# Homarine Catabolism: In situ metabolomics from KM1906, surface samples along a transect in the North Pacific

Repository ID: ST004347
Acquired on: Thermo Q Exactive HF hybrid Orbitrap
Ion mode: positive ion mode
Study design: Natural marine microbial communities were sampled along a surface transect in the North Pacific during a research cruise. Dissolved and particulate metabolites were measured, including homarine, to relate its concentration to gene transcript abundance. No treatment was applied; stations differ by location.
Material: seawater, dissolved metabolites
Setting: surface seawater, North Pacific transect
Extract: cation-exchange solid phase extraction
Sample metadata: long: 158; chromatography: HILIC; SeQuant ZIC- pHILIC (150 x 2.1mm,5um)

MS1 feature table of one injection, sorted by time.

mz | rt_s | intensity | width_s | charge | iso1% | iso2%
110.072 | 367 | 3.9e4 | 30 | - | - | -
111.067 | 367 | 3.1e4 | 25 | - | - | -
148.112 | 367 | 2.7e4 | 71 | - | - | -
106.066 | 367 | 2.6e4 | 15 | - | - | -
97.051 | 367 | 2.6e4 | 10 | - | - | -
105.070 | 367 | 2.5e4 | 12 | - | - | -
108.045 | 367 | 2.3e4 | 26 | - | - | -
180.102 | 367 | 2.1e4 | 43 | - | - | -
179.064 | 367 | 2.1e4 | 14 | - | - | -
98.061 | 367 | 2.0e4 | 62 | - | - | -
183.169 | 367 | 1.9e4 | 6 | - | - | -
127.050 | 368 | 6.5e4 | 29 | - | - | -
96.056 | 368 | 5.9e4 | 11 | - | - | -
84.058 | 368 | 3.8e4 | 33 | - | - | -
69.045 | 368 | 3.7e4 | 15 | - | - | -
226.053 | 368 | 3.1e4 | 17 | - | - | -
322.910 | 368 | 2.1e4 | 29 | - | - | -
149.071 | 368 | 2.1e4 | 25 | - | - | -
133.064 | 368 | 1.9e4 | 33 | - | - | -
369.135 | 369 | 5.8e4 | 55 | - | - | -
117.111 | 369 | 2.8e4 | 28 | - | - | -
198.185 | 369 | 2.0e4 | 61 | - | - | -
212.074 | 370 | 6.3e4 | 32 | - | - | -
135.097 | 370 | 5.7e4 | 8 | - | - | -
101.060 | 371 | 2.0e4 | 74 | - | - | -
289.249 | 372 | 2.9e4 | 61 | - | - | -
71.069 | 372 | 2.7e4 | 23 | - | - | -
129.102 | 372 | 2.4e4 | 75 | - | - | -
202.217 | 372 | 1.8e4 | 34 | - | - | -
216.095 | 373 | 3.4e4 | 32 | - | - | -
186.185 | 373 | 2.2e4 | 56 | - | - | -
240.171 | 373 | 2.1e4 | 7 | - | - | -
258.279 | 373 | 1.7e4 | 26 | - | - | -
237.087 | 373 | 1.7e4 | 7 | - | - | -
156.102 | 374 | 2.2e4 | 52 | - | - | -
371.327 | 374 | 2.2e4 | 61 | - | - | -
173.130 | 374 | 2.1e4 | 28 | - | - | -
160.023 | 374 | 1.8e4 | 17 | - | - | -
493.328 | 374 | 1.8e4 | 32 | - | - | -
60.058 | 374 | 1.7e4 | 7 | - | - | -
171.186 | 374 | 1.7e4 | 7 | - | - | -
154.050 | 375 | 2.8e4 | 46 | - | - | -
101.080 | 377 | 1.8e4 | 30 | - | - | -
136.076 | 377 | 1.7e4 | 10 | - | - | -
126.092 | 378 | 1.9e4 | 9 | - | - | -
105.045 | 379 | 4.0e4 | 59 | - | - | -
188.092 | 379 | 2.3e4 | 56 | - | - | -
245.981 | 379 | 2.2e4 | 17 | - | - | -
302.306 | 379 | 1.7e4 | 17 | - | - | -
128.131 | 379 | 9.5e4 | 16 | - | - | -
127.125 | 379 | 2.3e4 | 27 | - | - | -
103.055 | 379 | 1.8e4 | 17 | - | - | -
155.118 | 381 | 2.5e4 | 63 | - | - | -
126.055 | 382 | 5.2e4 | 15 | - | - | -
167.090 | 382 | 2.0e4 | 20 | - | - | -
213.160 | 382 | 1.9e4 | 35 | - | - | -
240.232 | 382 | 1.7e4 | 17 | - | - | -
198.149 | 383 | 2.3e4 | 68 | - | - | -
170.154 | 383 | 1.7e4 | 12 | - | - | -
256.166 | 384 | 3.5e4 | 82 | - | - | -
428.276 | 386 | 1.8e4 | 56 | - | - | -
128.131 | 387 | 1.1e5 | 14 | 1 | 10 | -
209.043 | 387 | 4.9e4 | 23 | - | - | -
126.055 | 387 | 4.5e4 | 11 | - | - | -
216.160 | 387 | 2.1e4 | 14 | - | - | -
230.248 | 388 | 6.0e4 | 96 | - | - | -
155.082 | 388 | 2.7e4 | 23 | - | - | -
164.035 | 388 | 2.1e4 | 23 | - | - | -
352.047 | 389 | 2.2e4 | 27 | - | - | -
193.134 | 390 | 2.8e4 | 59 | - | - | -
180.952 | 390 | 2.4e4 | 25 | - | - | -
199.049 | 390 | 1.8e4 | 27 | - | - | -
140.959 | 392 | 6.7e4 | 27 | - | - | -
225.937 | 393 | 2.1e4 | 21 | - | - | -
164.046 | 393 | 2.0e4 | 25 | - | - | -
268.155 | 393 | 1.8e4 | 36 | - | - | -
141.114 | 394 | 9.2e4 | 16 | - | - | -
182.104 | 394 | 6.8e4 | 30 | - | - | -
212.165 | 395 | 2.0e4 | 72 | - | - | -
178.108 | 396 | 2.0e4 | 29 | - | - | -
181.122 | 396 | 1.9e4 | 66 | - | - | -
330.264 | 396 | 1.8e4 | 51 | - | - | -
180.066 | 396 | 1.7e4 | 17 | - | - | -
159.028 | 397 | 2.7e4 | 20 | - | - | -
552.872 | 397 | 1.8e4 | 25 | - | - | -
189.149 | 398 | 1.7e4 | 6 | - | - | -
188.128 | 400 | 2.8e4 | 39 | - | - | -
391.961 | 400 | 2.1e4 | 14 | - | - | -
91.051 | 400 | 2.0e4 | 26 | - | - | -
88.096 | 400 | 1.9e4 | 19 | - | - | -
133.097 | 401 | 2.0e4 | 30 | - | - | -
164.054 | 401 | 1.9e4 | 29 | - | - | -
170.118 | 401 | 1.8e4 | 54 | - | - | -
227.201 | 401 | 1.7e4 | 7 | - | - | -
248.164 | 402 | 3.8e4 | 12 | - | - | -
208.170 | 402 | 2.0e4 | 54 | - | - | -
183.169 | 402 | 1.9e4 | 47 | - | - | -
141.984 | 402 | 1.8e4 | 28 | - | - | -
208.935 | 402 | 2.5e4 | 29 | - | - | -
306.181 | 402 | 1.7e4 | 41 | - | - | -
85.052 | 404 | 3.7e4 | 7 | - | - | -
80.949 | 404 | 1.9e4 | 43 | - | - | -
140.082 | 404 | 1.7e4 | 28 | - | - | -
136.076 | 404 | 1.7e4 | 9 | - | - | -
112.062 | 405 | 1.0e5 | 17 | - | - | -
225.033 | 405 | 4.0e4 | 23 | - | - | -
166.975 | 405 | 2.3e4 | 38 | - | - | -
181.015 | 405 | 2.1e4 | 49 | - | - | -
304.248 | 405 | 1.7e4 | 21 | - | - | -
84.081 | 406 | 2.6e4 | 44 | - | - | -
84.056 | 406 | 2.5e4 | 9 | - | - | -
68.050 | 406 | 2.4e4 | 13 | - | - | -
173.129 | 406 | 1.7e4 | 8 | - | - | -
131.163 | 407 | 3.8e4 | 43 | - | - | -
228.098 | 407 | 2.4e4 | 26 | - | - | -
142.086 | 407 | 2.2e4 | 43 | - | - | -
322.910 | 407 | 2.1e4 | 34 | - | - | -
103.132 | 407 | 1.8e4 | 12 | - | - | -
101.108 | 408 | 2.9e4 | 51 | - | - | -
169.122 | 408 | 2.2e4 | 39 | - | - | -
208.181 | 408 | 2.1e4 | 27 | - | - | -
73.085 | 409 | 3.2e4 | 21 | - | - | -
145.170 | 409 | 2.2e4 | 24 | - | - | -
170.154 | 409 | 1.8e4 | 17 | - | - | -
190.050 | 410 | 1.2e5 | 47 | 1 | 16 | -
250.087 | 410 | 1.8e4 | 6 | - | - | -
90.111 | 410 | 1.7e4 | 17 | - | - | -
142.080 | 411 | 4.2e4 | 13 | - | - | -
188.027 | 411 | 2.4e4 | 27 | - | - | -
230.916 | 411 | 1.9e4 | 17 | - | - | -
288.253 | 411 | 1.8e4 | 5 | - | - | -
226.108 | 412 | 2.2e4 | 20 | - | - | -
145.986 | 413 | 2.0e4 | 57 | - | - | -
118.052 | 414 | 7.5e4 | 6 | - | - | -
136.062 | 414 | 1.8e4 | 24 | - | - | -
217.061 | 414 | 1.7e4 | 10 | - | - | -
106.087 | 415 | 1.2e5 | 25 | - | - | -
137.107 | 415 | 1.9e4 | 12 | - | - | -
148.039 | 415 | 3.1e4 | 24 | - | - | -
78.956 | 415 | 2.3e4 | 45 | - | - | -
157.170 | 415 | 2.1e4 | 52 | - | - | -
174.185 | 415 | 1.9e4 | 16 | - | - | -
482.406 | 416 | 1.7e4 | 8 | - | - | -
275.104 | 416 | 1.7e4 | 6 | - | - | -
99.038 | 416 | 1.7e4 | 9 | - | - | -
158.081 | 417 | 2.4e4 | 36 | - | - | -
300.885 | 417 | 2.3e4 | 38 | - | - | -
89.060 | 417 | 2.0e4 | 14 | - | - | -
77.073 | 418 | 7.4e4 | 22 | - | - | -
162.113 | 418 | 4.9e4 | 29 | - | - | -
401.125 | 419 | 6.4e4 | 14 | - | - | -
140.034 | 419 | 5.0e4 | 25 | - | - | -
142.123 | 419 | 3.8e4 | 90 | - | - | -
384.110 | 419 | 3.5e4 | 19 | - | - | -
330.959 | 419 | 3.2e4 | 7 | - | - | -
126.075 | 419 | 2.4e4 | 18 | - | - | -
176.093 | 419 | 2.4e4 | 15 | - | - | -
123.117 | 419 | 2.2e4 | 70 | - | - | -
199.049 | 419 | 1.7e4 | 9 | - | - | -
211.108 | 420 | 3.9e4 | 36 | - | - | -
179.064 | 420 | 2.1e4 | 5 | - | - | -
104.107 | 420 | 1.9e4 | 46 | - | - | -
118.052 | 421 | 1.1e5 | 7 | - | - | -
399.109 | 421 | 3.0e4 | 42 | - | - | -
109.076 | 421 | 3.0e4 | 17 | - | - | -
99.025 | 421 | 3.0e4 | 16 | - | - | -
60.058 | 421 | 2.8e4 | 40 | - | - | -
262.144 | 421 | 2.0e4 | 15 | - | - | -
153.077 | 421 | 1.9e4 | 7 | - | - | -
114.067 | 421 | 1.7e4 | 35 | - | - | -
329.280 | 422 | 4.9e4 | 78 | - | - | -
117.103 | 422 | 4.1e4 | 23 | - | - | -
316.285 | 422 | 2.0e4 | 68 | - | - | -
316.188 | 422 | 1.8e4 | 17 | - | - | -
198.113 | 422 | 1.7e4 | 9 | - | - | -
326.057 | 423 | 6.1e4 | 30 | - | - | -
354.993 | 423 | 2.1e4 | 5 | - | - | -
166.087 | 423 | 2.1e4 | 15 | - | - | -
100.040 | 424 | 2.8e4 | 31 | - | - | -
71.069 | 424 | 2.4e4 | 9 | - | - | -
167.107 | 424 | 2.2e4 | 70 | - | - | -
261.955 | 424 | 2.1e4 | 16 | - | - | -
183.149 | 424 | 1.7e4 | 24 | - | - | -
188.032 | 424 | 1.7e4 | 29 | - | - | -
399.146 | 425 | 3.2e4 | 28 | - | - | -
213.124 | 425 | 3.0e4 | 20 | - | - | -
77.083 | 425 | 2.8e4 | 21 | - | - | -
84.058 | 425 | 2.7e4 | 12 | - | - | -
63.064 | 425 | 2.5e4 | 11 | - | - | -
128.107 | 425 | 2.3e4 | 10 | - | - | -
145.097 | 425 | 2.0e4 | 5 | - | - | -
312.229 | 425 | 1.7e4 | 6 | - | - | -
285.974 | 426 | 9.2e4 | 17 | - | - | -
468.973 | 426 | 6.4e4 | 13 | - | - | -
119.992 | 426 | 4.5e4 | 5 | - | - | -
288.011 | 426 | 3.4e4 | 6 | - | - | -
128.076 | 426 | 2.2e4 | 24 | - | - | -
169.122 | 426 | 2.2e4 | 16 | - | - | -
371.327 | 426 | 1.9e4 | 11 | - | - | -
125.096 | 426 | 1.9e4 | 11 | - | - | -
601.897 | 426 | 1.8e4 | 6 | - | - | -
161.012 | 426 | 1.7e4 | 15 | - | - | -
269.057 | 427 | 9.3e4 | 18 | - | - | -
171.138 | 427 | 3.5e4 | 20 | - | - | -
256.080 | 427 | 3.4e4 | 13 | - | - | -
492.048 | 427 | 3.4e4 | 7 | - | - | -
174.113 | 427 | 2.8e4 | 27 | - | - | -
199.054 | 427 | 2.4e4 | 33 | - | - | -
330.264 | 427 | 2.0e4 | 13 | - | - | -
126.128 | 427 | 1.7e4 | 8 | - | - | -
233.090 | 427 | 8.9e4 | 16 | - | - | -
193.002 | 427 | 3.2e4 | 37 | - | - | -
113.071 | 427 | 2.3e4 | 74 | - | - | -
251.223 | 427 | 2.3e4 | 50 | - | - | -
205.061 | 427 | 2.0e4 | 17 | - | - | -
119.053 | 428 | 8.8e4 | 23 | - | - | -
189.066 | 428 | 6.5e4 | 28 | - | - | -
196.108 | 428 | 6.4e4 | 21 | - | - | -
457.069 | 428 | 4.7e4 | 22 | - | - | -
109.102 | 428 | 2.3e4 | 78 | - | - | -
172.097 | 429 | 3.6e4 | 57 | - | - | -
314.147 | 429 | 2.6e4 | 23 | - | - | -
166.975 | 429 | 2.5e4 | 7 | - | - | -
162.106 | 429 | 2.1e4 | 17 | - | - | -
304.248 | 429 | 2.0e4 | 4 | - | - | -
147.081 | 430 | 3.3e4 | 28 | - | - | -
125.082 | 430 | 1.9e4 | 12 | - | - | -
175.108 | 431 | 5.9e4 | 15 | - | - | -
107.071 | 431 | 3.4e4 | 37 | - | - | -
154.050 | 432 | 4.3e4 | 16 | - | - | -
217.107 | 432 | 3.9e4 | 35 | - | - | -
240.919 | 432 | 3.0e4 | 19 | - | - | -
180.102 | 432 | 2.3e4 | 6 | - | - | -
156.991 | 433 | 6.5e4 | 8 | - | - | -
355.368 | 433 | 5.0e4 | 20 | - | - | -
354.051 | 433 | 5.0e4 | 27 | - | - | -
101.071 | 433 | 4.3e4 | 44 | - | - | -
145.986 | 433 | 4.0e4 | 13 | - | - | -
112.087 | 433 | 3.9e4 | 13 | - | - | -
356.881 | 433 | 3.2e4 | 13 | - | - | -
183.161 | 433 | 2.9e4 | 24 | - | - | -
114.055 | 433 | 2.8e4 | 9 | - | - | -
89.080 | 434 | 3.7e4 | 5 | - | - | -
178.986 | 434 | 3.5e4 | 21 | - | - | -
87.056 | 435 | 3.7e4 | 19 | - | - | -
411.056 | 435 | 2.2e4 | 9 | - | - | -
193.155 | 436 | 5.2e4 | 10 | - | - | -
206.140 | 436 | 5.2e4 | 71 | - | - | -
84.058 | 436 | 4.4e4 | 10 | - | - | -
200.968 | 436 | 2.5e4 | 6 | - | - | -
213.094 | 436 | 2.4e4 | 20 | - | - | -
144.066 | 437 | 5.6e4 | 15 | - | - | -
208.118 | 437 | 5.0e4 | 21 | - | - | -
351.945 | 437 | 4.4e4 | 16 | - | - | -
133.134 | 437 | 4.1e4 | 9 | - | - | -
77.039 | 437 | 2.8e4 | 32 | - | - | -
115.948 | 437 | 5.6e4 | 15 | - | - | -
260.151 | 437 | 4.9e4 | 7 | - | - | -
241.155 | 438 | 9.7e4 | 188 | - | - | -
216.066 | 438 | 8.3e4 | 29 | - | - | -
235.081 | 438 | 5.0e4 | 20 | - | - | -
122.097 | 438 | 4.0e4 | 17 | - | - | -
142.123 | 438 | 3.9e4 | 8 | - | - | -
228.232 | 438 | 3.8e4 | 13 | - | - | -
165.988 | 439 | 9.8e4 | 19 | - | - | -
353.936 | 439 | 7.0e4 | 5 | - | - | -
180.384 | 439 | 4.1e4 | 12 | - | - | -
367.094 | 440 | 7.6e4 | 10 | - | - | -
105.043 | 440 | 7.6e4 | 6 | - | - | -
261.121 | 440 | 6.1e4 | 91 | - | - | -
189.124 | 440 | 5.9e4 | 23 | - | - | -
191.111 | 440 | 5.9e4 | 34 | - | - | -
136.994 | 440 | 4.7e4 | 11 | - | - | -
232.039 | 441 | 8.0e4 | 15 | - | - | -
179.005 | 441 | 7.2e4 | 6 | - | - | -
273.127 | 441 | 6.3e4 | 42 | - | - | -
118.418 | 441 | 5.7e4 | 11 | - | - | -
148.097 | 441 | 4.4e4 | 13 | - | - | -
166.050 | 441 | 4.3e4 | 68 | - | - | -
84.081 | 442 | 4.4e4 | 18 | - | - | -
175.072 | 443 | 5.5e4 | 10 | - | - | -
256.059 | 443 | 4.9e4 | 8 | - | - | -
223.097 | 444 | 7.0e4 | 17 | - | - | -
210.059 | 444 | 6.6e4 | 18 | - | - | -
217.089 | 444 | 5.1e4 | 11 | - | - | -
97.040 | 445 | 9.8e4 | 23 | - | - | -
100.937 | 445 | 8.4e4 | 19 | - | - | -
96.056 | 445 | 7.9e4 | 16 | - | - | -
111.056 | 445 | 6.0e4 | 7 | - | - | -
181.643 | 445 | 5.1e4 | 17 | - | - | -
250.051 | 445 | 4.6e4 | 19 | - | - | -
163.001 | 446 | 4.7e4 | 21 | - | - | -
161.096 | 447 | 7.4e4 | 39 | - | - | -
89.072 | 448 | 5.7e4 | 11 | - | - | -
220.133 | 449 | 7.1e4 | 446 | - | - | -
355.369 | 449 | 4.5e4 | 22 | - | - | -
73.077 | 449 | 7.8e4 | 13 | - | - | -
168.946 | 450 | 8.7e4 | 5 | - | - | -
265.177 | 450 | 8.2e4 | 59 | - | - | -
74.061 | 450 | 7.0e4 | 29 | - | - | -
233.112 | 450 | 6.7e4 | 23 | - | - | -
155.054 | 450 | 4.9e4 | 16 | - | - | -
294.952 | 451 | 9.6e4 | 311 | - | - | -
206.140 | 451 | 5.5e4 | 18 | - | - | -
235.081 | 452 | 6.3e4 | 134 | - | - | -
227.637 | 453 | 9.4e4 | 21 | - | - | -
121.094 | 453 | 5.8e4 | 6 | - | - | -
250.051 | 453 | 5.5e4 | 42 | - | - | -
204.044 | 453 | 4.3e4 | 6 | - | - | -
172.116 | 454 | 1.1e5 | 85 | - | - | -
335.979 | 454 | 5.4e4 | 37 | - | - | -
216.096 | 454 | 4.7e4 | 4 | - | - | -
212.074 | 455 | 1.0e5 | 27 | - | - | -
141.139 | 455 | 8.9e4 | 68 | - | - | -
91.030 | 455 | 7.6e4 | 29 | - | - | -
73.077 | 455 | 5.9e4 | 69 | - | - | -
86.097 | 456 | 1.1e5 | 51 | - | - | -
142.069 | 456 | 6.8e4 | 13 | - | - | -
103.087 | 456 | 5.3e4 | 34 | - | - | -
492.324 | 456 | 5.2e4 | 14 | - | - | -
156.138 | 456 | 4.5e4 | 62 | - | - | -
274.274 | 457 | 6.7e4 | 86 | - | - | -
290.269 | 457 | 5.5e4 | 8 | - | - | -
240.142 | 457 | 4.7e4 | 57 | - | - | -
210.197 | 458 | 6.9e4 | 11 | - | - | -
189.066 | 458 | 4.8e4 | 8 | - | - | -
118.182 | 458 | 4.3e4 | 8 | - | - | -
184.170 | 459 | 4.6e4 | 150 | - | - | -
353.936 | 459 | 4.3e4 | 20 | - | - | -
133.072 | 459 | 3.2e4 | 9 | - | - | -
424.264 | 460 | 5.1e4 | 32 | - | - | -
258.963 | 460 | 4.5e4 | 21 | - | - | -
125.091 | 460 | 4.4e4 | 66 | - | - | -
343.296 | 460 | 3.9e4 | 8 | - | - | -
286.117 | 460 | 2.4e4 | 10 | - | - | -
240.952 | 460 | 5.6e4 | 17 | - | - | -
242.046 | 460 | 5.2e4 | 21 | - | - | -
312.041 | 460 | 4.2e4 | 251 | - | - | -
207.018 | 460 | 3.8e4 | 99 | - | - | -
100.051 | 461 | 5.1e4 | 9 | - | - | -
261.121 | 461 | 4.8e4 | 61 | - | - | -
212.212 | 461 | 3.4e4 | 38 | - | - | -
193.002 | 461 | 3.3e4 | 6 | - | - | -
140.107 | 461 | 3.1e4 | 42 | - | - | -
144.077 | 461 | 2.8e4 | 7 | - | - | -
142.080 | 463 | 4.9e4 | 9 | - | - | -
131.163 | 463 | 3.1e4 | 7 | - | - | -
166.108 | 463 | 3.0e4 | 7 | - | - | -
171.138 | 463 | 2.9e4 | 66 | - | - | -
124.040 | 463 | 2.6e4 | 18 | - | - | -
160.023 | 463 | 2.2e4 | 9 | - | - | -
430.058 | 464 | 6.0e4 | 15 | - | - | -
216.095 | 464 | 4.4e4 | 25 | - | - | -
392.288 | 464 | 2.9e4 | 80 | - | - | -
313.176 | 464 | 2.5e4 | 28 | - | - | -
142.061 | 464 | 2.3e4 | 6 | - | - | -
198.149 | 464 | 2.2e4 | 29 | - | - | -
212.165 | 464 | 2.1e4 | 40 | - | - | -
332.186 | 464 | 2.0e4 | 6 | - | - | -
354.051 | 465 | 4.9e4 | 32 | - | - | -
414.951 | 465 | 4.2e4 | 13 | - | - | -
189.114 | 465 | 3.7e4 | 101 | - | - | -
436.343 | 465 | 3.3e4 | 38 | - | - | -
116.127 | 465 | 2.6e4 | 20 | - | - | -
126.066 | 465 | 2.5e4 | 24 | - | - | -
73.085 | 465 | 2.5e4 | 15 | - | - | -
251.223 | 465 | 2.5e4 | 40 | - | - | -
154.050 | 465 | 2.3e4 | 14 | - | - | -
186.185 | 465 | 2.3e4 | 17 | - | - | -
420.332 | 465 | 2.2e4 | 22 | - | - | -
169.122 | 465 | 2.2e4 | 151 | - | - | -
68.050 | 465 | 2.1e4 | 38 | - | - | -
574.887 | 465 | 1.8e4 | 8 | - | - | -
97.065 | 465 | 1.8e4 | 42 | - | - | -
171.186 | 465 | 1.7e4 | 18 | - | - | -
193.095 | 466 | 3.4e4 | 20 | - | - | -
75.094 | 467 | 3.0e4 | 111 | - | - | -
194.103 | 467 | 2.3e4 | 17 | - | - | -
196.988 | 467 | 2.2e4 | 9 | - | - | -
116.053 | 467 | 2.1e4 | 15 | - | - | -
155.118 | 467 | 1.7e4 | 10 | - | - | -
137.046 | 468 | 7.0e4 | 22 | - | - | -
191.045 | 468 | 2.7e4 | 18 | - | - | -
174.055 | 468 | 2.4e4 | 14 | - | - | -
285.201 | 468 | 2.4e4 | 76 | - | - | -
411.056 | 468 | 1.8e4 | 25 | - | - | -
125.082 | 468 | 1.7e4 | 17 | - | - | -
257.153 | 469 | 4.7e4 | 45 | - | - | -
141.034 | 469 | 4.1e4 | 16 | - | - | -
195.088 | 469 | 3.8e4 | 101 | - | - | -
142.080 | 469 | 2.4e4 | 4 | - | - | -
169.097 | 470 | 7.1e4 | 26 | - | - | -
199.058 | 470 | 4.2e4 | 16 | - | - | -
154.086 | 470 | 2.0e4 | 38 | - | - | -
295.058 | 470 | 1.8e4 | 11 | - | - | -
324.217 | 471 | 2.0e4 | 39 | - | - | -
191.053 | 472 | 5.1e4 | 20 | - | - | -
141.983 | 472 | 1.8e4 | 11 | - | - | -
137.130 | 472 | 1.7e4 | 13 | - | - | -
147.081 | 473 | 1.9e4 | 11 | - | - | -
